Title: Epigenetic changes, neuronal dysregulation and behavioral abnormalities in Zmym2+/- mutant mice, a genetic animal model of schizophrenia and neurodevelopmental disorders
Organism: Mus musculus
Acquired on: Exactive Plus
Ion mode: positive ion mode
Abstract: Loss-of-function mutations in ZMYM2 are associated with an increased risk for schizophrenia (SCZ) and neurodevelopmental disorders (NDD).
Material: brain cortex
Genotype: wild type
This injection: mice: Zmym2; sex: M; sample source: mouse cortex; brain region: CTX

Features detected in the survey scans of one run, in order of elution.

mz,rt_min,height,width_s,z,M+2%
293.085,3.58,7.5e4,4,-,-
420.260,3.58,7.4e4,12,-,-
362.218,3.58,3.1e5,6,-,-
328.285,3.58,1.3e5,4,1,-
272.223,3.58,8.8e4,3,-,-
307.097,3.58,3.0e5,3,1,-
360.312,3.58,2.0e5,3,1,-
329.079,3.58,2.0e5,3,1,-
288.130,3.58,1.2e5,4,-,-
281.174,3.58,1.2e5,12,1,-
542.162,3.59,7.2e4,3,1,-
638.304,3.60,1.7e5,3,1,-
320.244,3.61,2.2e5,3,1,-
526.288,3.62,8.6e4,5,-,-
452.250,3.63,3.6e5,5,-,-
364.270,3.63,2.2e5,3,1,-
531.243,3.63,1.7e5,4,1,-
353.082,3.63,6.9e5,3,1,5
455.227,3.63,8.3e4,8,-,-
266.173,3.64,5.8e5,3,1,-
331.100,3.64,4.0e5,3,1,5
244.191,3.64,3.4e5,3,1,-
457.206,3.64,2.7e5,3,1,-
348.127,3.64,2.5e5,3,1,-
362.143,3.64,1.2e5,3,1,-
369.056,3.64,1.2e5,3,1,-
453.254,3.64,8.1e4,5,-,-
466.266,3.64,7.9e4,4,-,-
237.185,3.64,2.3e5,5,-,-
450.271,3.64,1.7e5,3,1,-
408.297,3.65,1.9e5,3,1,-
255.196,3.65,1.7e5,5,1,-
333.050,3.65,1.0e5,4,-,-
339.157,3.65,8.5e4,3,-,-
305.173,3.65,9.8e4,4,-,-
247.133,3.66,1.7e5,3,1,-
452.323,3.66,9.3e4,3,-,-
346.296,3.66,7.6e4,4,-,-
279.094,3.66,2.7e5,3,1,-
255.159,3.66,2.1e5,4,1,-
298.179,3.66,1.2e5,3,-,-
242.212,3.66,1.2e5,5,1,-
434.276,3.66,1.1e5,4,-,-
283.019,3.67,3.1e5,3,1,35
243.196,3.67,1.1e5,3,-,-
305.001,3.67,1.1e5,3,-,-
367.211,3.67,8.1e4,32,-,-
323.185,3.67,7.5e4,33,-,-
330.301,3.67,2.3e5,3,1,-
300.046,3.67,2.1e5,3,1,45
292.227,3.67,9.5e4,3,-,-
241.141,3.67,6.3e5,4,1,-
383.168,3.67,3.7e5,3,1,-
392.229,3.67,2.1e5,3,-,-
442.339,3.67,1.9e5,3,1,-
515.248,3.67,9.1e4,14,1,-
378.228,3.68,2.2e5,3,1,-
427.268,3.68,8.4e4,5,-,-
383.183,3.68,2.4e5,3,1,-
455.263,3.68,1.7e5,4,1,-
724.340,3.68,1.5e5,3,1,-
487.289,3.68,1.2e5,3,1,-
374.327,3.68,1.1e5,3,1,-
383.243,3.68,9.6e4,6,1,-
423.236,3.69,1.3e5,4,-,-
318.301,3.69,1.1e5,3,-,-
254.176,3.70,1.7e5,3,1,-
342.301,3.70,9.3e4,3,1,-
422.254,3.70,4.3e5,3,1,-
236.082,3.70,8.3e4,5,-,-
236.084,3.70,7.4e4,53,-,-
427.210,3.71,1.7e5,3,1,-
240.196,3.71,7.2e4,3,-,-
298.199,3.71,1.1e5,3,1,18
367.173,3.71,8.3e4,6,-,-
300.158,3.71,1.1e5,2,1,-
418.244,3.72,1.7e5,5,1,-
265.144,3.72,1.6e5,3,1,-
260.259,3.72,1.4e5,4,-,-
425.216,3.72,1.2e5,27,1,-
233.154,3.72,1.0e5,4,-,-
272.259,3.72,8.8e4,4,-,-
384.275,3.72,7.8e4,3,-,-
466.281,3.72,4.1e5,3,1,-
534.256,3.72,3.8e5,3,1,-
370.259,3.72,2.5e5,3,1,-
375.215,3.72,1.4e5,3,-,-
332.183,3.72,1.1e5,6,-,-
317.211,3.72,8.7e4,3,-,-
652.319,3.73,7.1e5,3,1,9
343.189,3.73,2.7e5,3,1,9
233.118,3.73,1.2e5,3,-,-
310.201,3.73,7.6e4,3,-,-
390.359,3.73,4.2e5,5,-,-
510.307,3.74,2.3e5,3,1,-
257.223,3.74,1.2e5,3,-,-
233.190,3.74,7.7e4,3,-,-
332.163,3.74,5.1e5,3,-,-
325.249,3.74,4.2e5,3,1,-
609.389,3.74,3.1e5,2,1,-
529.272,3.74,2.2e5,3,1,-
234.186,3.75,4.7e5,3,1,-
294.207,3.75,1.5e5,3,1,-
220.133,3.75,8.8e4,3,-,-
242.175,3.75,1.3e5,5,-,-
360.312,3.75,7.4e4,4,-,-
554.334,3.76,8.6e4,3,1,-
251.001,3.77,3.9e5,3,1,58
391.362,3.77,1.1e5,5,-,-
350.988,3.77,1.0e5,3,-,-
292.191,3.77,8.5e4,7,-,-
376.343,3.77,6.1e5,3,1,-
224.063,3.77,1.8e5,3,-,-
360.048,3.77,1.2e5,3,-,-
358.051,3.77,1.2e5,3,-,-
348.991,3.77,1.0e5,3,-,-
224.165,3.77,7.6e4,3,-,-
344.317,3.78,2.1e5,8,1,-
269.175,3.78,2.0e5,6,1,-
264.056,3.78,1.3e5,2,-,-
265.054,3.78,9.4e4,3,-,-
311.186,3.79,3.5e5,3,1,-
333.167,3.79,1.5e5,6,1,-
264.197,3.79,7.9e4,4,-,-
301.199,3.79,6.6e5,3,1,-
738.356,3.79,5.8e5,3,1,9
279.217,3.79,3.8e5,3,1,-
620.293,3.79,2.2e5,3,1,-
346.332,3.79,1.6e5,4,1,-
500.380,3.79,1.5e5,3,1,-
328.212,3.79,8.7e4,3,-,-
236.084,3.79,7.3e4,6,-,-
315.123,3.79,2.2e5,3,1,-
249.147,3.79,1.7e5,4,1,-
337.105,3.79,1.5e5,3,1,-
332.150,3.79,1.5e5,3,-,-
242.212,3.79,9.4e4,4,-,-
355.210,3.79,9.2e4,9,-,-
296.220,3.79,8.6e4,3,-,-
346.165,3.79,8.2e4,3,-,-
309.204,3.80,6.8e5,3,1,-
227.201,3.81,5.4e5,5,1,-
220.170,3.81,8.9e4,3,-,-
225.092,3.81,1.9e5,3,1,-
242.285,3.81,1.4e5,3,-,-
576.194,3.81,7.4e4,3,1,-
341.129,3.82,2.2e5,3,1,-
307.189,3.82,1.5e5,9,-,-
371.241,3.83,6.0e5,3,1,-
295.191,3.83,2.8e5,3,1,-
285.206,3.83,2.0e5,4,-,-
339.215,3.83,3.5e5,3,1,-
226.181,3.83,2.7e5,3,1,-
326.233,3.83,1.4e5,3,1,-
530.256,3.83,1.4e5,2,1,-
339.155,3.83,1.4e5,3,1,-
370.332,3.83,1.3e5,6,1,-
302.233,3.83,1.0e5,3,-,-
424.133,3.83,9.1e4,3,-,-
260.222,3.83,8.8e4,6,-,-
402.151,3.83,7.9e4,3,-,-
258.207,3.83,4.2e5,3,1,-
238.144,3.83,1.9e5,3,-,-
308.220,3.83,1.7e5,3,1,-
254.212,3.83,1.5e5,3,-,-
281.212,3.83,1.4e5,17,1,-
286.275,3.83,1.1e5,4,-,-
236.201,3.83,1.0e5,3,-,-
333.146,3.83,8.1e4,2,-,-
318.301,3.84,3.1e5,3,1,-
280.189,3.84,2.5e5,3,1,-
299.162,3.84,2.5e5,3,1,-
228.269,3.84,1.3e5,3,1,-
241.180,3.84,7.9e4,25,-,-
824.393,3.85,1.5e5,3,1,-
231.159,3.85,1.1e5,3,-,-
351.216,3.85,9.0e4,32,-,-
330.265,3.85,7.7e4,8,-,-
256.300,3.85,1.7e5,2,1,-
227.164,3.85,1.1e5,7,-,-
251.164,3.86,1.0e5,36,-,-
432.369,3.87,4.7e5,3,1,-
372.101,3.87,7.5e4,4,-,-
480.192,3.87,7.3e4,2,-,-
471.132,3.87,1.3e5,3,1,-
362.233,3.87,9.4e4,3,-,-
417.320,3.87,7.9e4,3,-,-
419.242,3.87,7.9e4,3,-,-
243.160,3.87,7.3e5,4,1,-
265.141,3.87,3.2e5,4,1,-
283.190,3.87,1.4e5,14,-,-
367.189,3.87,1.1e5,3,1,-
407.234,3.87,9.1e4,3,-,-
399.124,3.87,7.3e4,4,-,-
221.118,3.88,6.1e5,3,-,-
225.149,3.88,5.6e5,4,1,-
253.180,3.88,4.3e5,3,1,-
450.158,3.88,2.8e5,235,-,-
287.124,3.88,1.4e5,4,-,-
271.275,3.88,1.3e5,2,-,-
327.217,3.88,8.0e4,14,-,-
680.350,3.88,8.7e4,2,1,-
285.291,3.89,1.9e5,2,1,-
388.343,3.89,1.3e5,4,-,-
304.249,3.89,1.3e5,3,-,-
353.231,3.89,1.2e5,9,-,-
706.330,3.89,5.2e5,2,1,10
228.196,3.89,4.4e5,3,1,-
307.248,3.89,2.4e5,3,1,-
316.285,3.89,2.1e5,3,1,-
558.422,3.89,1.4e5,3,1,-
272.259,3.89,1.3e5,3,-,-
222.121,3.89,8.1e4,3,-,-
711.285,3.89,7.7e4,3,1,-
348.275,3.90,3.1e5,3,1,-
296.220,3.90,3.0e5,2,1,-
242.212,3.90,1.4e5,3,-,-
267.158,3.90,9.6e4,7,-,-
324.274,3.90,8.2e4,3,-,-
372.348,3.90,7.2e5,5,1,-
392.301,3.91,2.8e5,3,1,-
274.181,3.91,2.4e5,3,1,-
436.328,3.91,1.9e5,3,1,-
516.210,3.91,1.5e5,4,1,-
299.222,3.91,1.0e5,16,-,-
452.245,3.91,2.9e5,3,1,-
256.228,3.91,2.6e5,3,1,-
310.236,3.91,2.4e5,3,1,-
257.212,3.92,1.4e5,3,1,-
236.060,3.92,9.8e4,84,-,-
480.355,3.92,7.7e4,2,-,-
265.179,3.92,1.6e5,13,-,-
303.139,3.92,9.0e4,3,-,-
243.196,3.92,7.3e4,4,-,-
276.196,3.93,7.0e5,5,1,-
325.201,3.93,2.0e5,4,1,-
270.316,3.93,1.5e5,3,1,-
301.285,3.93,2.7e5,3,1,-
288.254,3.93,1.6e5,3,1,-
306.205,3.93,8.9e4,4,-,-
284.223,3.93,7.5e4,5,-,-
328.322,3.94,1.7e5,3,1,-
792.366,3.94,1.7e5,2,1,-
332.280,3.94,1.5e5,3,1,-
376.307,3.94,1.5e5,2,-,-
225.185,3.94,1.1e5,22,1,-
310.272,3.94,9.5e4,3,-,-
298.178,3.94,7.7e4,3,-,-
315.232,3.94,7.2e4,3,-,-
332.316,3.94,4.4e5,3,1,-
458.182,3.94,1.5e5,2,1,-
420.333,3.94,1.5e5,3,1,-
323.220,3.94,1.0e5,10,1,-
294.207,3.95,2.3e5,3,1,-
337.236,3.95,1.2e5,16,-,-
268.227,3.95,7.8e4,4,-,-
309.207,3.95,5.6e5,3,1,-
239.128,3.95,9.3e4,3,-,-
464.359,3.95,8.6e4,3,1,-
256.264,3.95,3.3e5,3,1,-
350.306,3.95,1.6e5,4,1,-
358.121,3.95,1.4e5,3,1,-
349.061,3.95,1.2e5,3,1,-
236.084,3.95,8.3e4,8,-,-
258.280,3.96,1.2e5,3,-,-
229.180,3.96,1.0e5,3,-,-
279.232,3.96,9.2e4,7,-,-
297.243,3.96,2.7e5,5,1,-
341.232,3.96,1.0e5,4,1,-
269.173,3.97,4.4e5,3,1,9
295.227,3.97,2.6e5,10,1,-
418.236,3.97,2.1e5,3,-,-
445.247,3.97,7.6e4,2,-,-
387.194,3.98,7.3e5,3,1,-
409.176,3.98,5.4e5,3,1,-
425.150,3.98,1.2e5,3,-,-
374.364,3.98,1.8e5,3,-,-
272.259,3.98,1.7e5,3,-,-
344.280,3.98,8.4e4,9,-,-
270.280,3.98,8.1e4,3,-,-
456.865,3.99,5.1e5,3,1,-
461.931,3.99,3.5e5,3,1,73
445.919,3.99,2.4e5,3,-,-
663.957,3.99,1.5e5,3,-,-
423.290,3.99,1.0e5,3,1,28
470.842,3.99,8.2e4,3,-,-
450.874,3.99,7.4e5,3,1,-
447.916,3.99,4.7e5,3,1,88
665.954,3.99,3.0e5,3,1,76
459.934,3.99,1.8e5,3,-,-
465.925,3.99,1.3e5,3,-,-
616.465,3.99,1.2e5,3,1,-
468.845,3.99,1.1e5,3,-,-
395.364,3.99,9.7e4,3,-,-
241.217,3.99,3.3e5,6,1,-
451.910,3.99,1.9e5,3,-,-
300.326,3.99,1.1e5,3,1,-
669.948,3.99,1.1e5,3,-,-
382.295,3.99,8.1e4,3,-,-
458.862,4.00,1.2e5,3,-,-
225.092,4.00,9.5e4,3,-,-
270.207,4.00,8.1e4,5,-,-
311.222,4.00,1.1e5,24,-,-
338.267,4.01,2.2e5,3,1,-
325.237,4.01,7.8e4,28,-,-
227.248,4.02,2.0e5,2,1,-
382.317,4.02,1.3e5,3,1,34
374.197,4.02,8.6e4,3,-,-
315.157,4.02,7.6e4,5,-,-
286.275,4.02,5.6e5,5,1,-
360.181,4.02,9.2e4,3,1,-
240.232,4.03,5.3e5,3,1,-
257.175,4.03,4.3e5,5,1,-
310.201,4.03,2.3e5,5,1,-
285.207,4.03,1.7e5,7,1,-
267.196,4.03,2.6e5,10,1,-
384.395,4.03,2.3e5,6,1,-
407.184,4.04,2.0e5,3,1,-
381.252,4.04,7.6e4,3,-,-
327.253,4.04,2.0e5,5,1,-
265.217,4.04,1.9e5,4,1,-
239.201,4.04,1.3e5,11,-,-
221.154,4.04,5.7e5,3,1,-
367.246,4.04,5.0e5,4,1,-
399.272,4.04,4.0e5,3,1,-
313.238,4.04,1.8e5,9,-,-
402.228,4.04,1.4e5,3,-,-
314.305,4.04,9.8e4,5,-,-
291.196,4.05,4.1e5,3,-,-
249.184,4.05,2.9e5,5,1,-
271.227,4.05,1.6e5,3,1,-
594.162,4.05,1.5e5,3,1,-
236.084,4.05,8.0e4,5,-,-
384.140,4.05,7.7e4,3,-,-
308.222,4.05,1.6e5,3,1,-
340.248,4.05,1.1e5,3,-,-
331.189,4.06,6.2e5,3,1,-
238.144,4.06,4.5e5,3,1,-
346.332,4.06,3.7e5,3,1,-
512.245,4.06,1.7e5,3,1,-
294.207,4.06,8.2e4,3,-,-
283.227,4.06,1.6e5,11,1,-
335.220,4.06,1.5e5,18,-,-
279.194,4.06,1.2e5,7,1,-
289.178,4.06,1.2e5,5,1,-
432.311,4.06,9.8e4,3,1,-
450.322,4.06,8.6e4,3,1,-
292.199,4.06,7.8e4,3,-,-
341.094,4.07,1.9e5,3,1,-
305.220,4.07,1.2e5,5,1,-
440.278,4.07,1.2e5,3,1,-
414.301,4.07,7.9e4,2,1,-
309.243,4.07,1.2e5,15,1,-
313.144,4.08,2.2e5,3,1,-
286.238,4.08,1.4e5,3,-,-
269.212,4.08,2.0e5,31,-,-
242.284,4.08,1.1e5,3,-,-
335.126,4.08,7.7e4,3,-,-
346.136,4.09,3.3e5,3,1,15
355.369,4.09,1.6e5,5,1,-
281.051,4.09,1.5e5,3,-,-
299.080,4.09,1.1e5,3,-,-
224.063,4.09,2.4e5,3,-,-
332.120,4.09,1.9e5,2,1,-
315.094,4.09,1.1e5,3,-,-
674.506,4.09,9.4e4,4,1,-
299.062,4.09,8.8e4,3,-,-
298.082,4.10,1.4e5,3,-,-
339.374,4.10,1.1e5,5,-,-
288.254,4.10,3.8e5,3,1,-
298.275,4.10,2.6e5,4,1,-
263.201,4.10,1.5e5,3,1,-
310.236,4.11,4.5e5,3,1,-
320.256,4.11,3.2e5,3,1,-
253.180,4.11,1.9e5,6,-,-
271.191,4.11,4.5e5,6,1,-
284.223,4.11,3.3e5,6,1,-
228.269,4.11,2.4e5,3,1,-
339.252,4.11,1.2e5,10,-,-
306.205,4.11,1.1e5,5,-,-
426.322,4.11,8.3e4,3,-,-
410.411,4.12,7.5e4,4,-,-
481.083,4.12,8.3e4,3,-,-
344.317,4.12,7.5e5,3,1,-
358.296,4.12,9.5e4,7,-,-
311.127,4.13,5.0e5,3,1,-
310.202,4.13,4.1e5,3,1,-
396.105,4.13,1.9e5,3,-,-
243.138,4.13,1.4e5,3,-,-
317.115,4.13,1.1e5,3,1,-
253.144,4.13,9.6e4,3,-,-
514.225,4.13,9.2e4,3,1,-
257.212,4.13,8.2e4,4,-,-
390.088,4.14,9.0e4,3,-,-
298.347,4.14,3.2e5,3,1,-
241.264,4.14,1.6e5,3,1,-
374.328,4.14,1.1e5,3,1,-
315.196,4.15,1.9e5,3,1,-
380.278,4.15,1.3e5,5,1,-
340.285,4.15,7.3e4,6,-,-
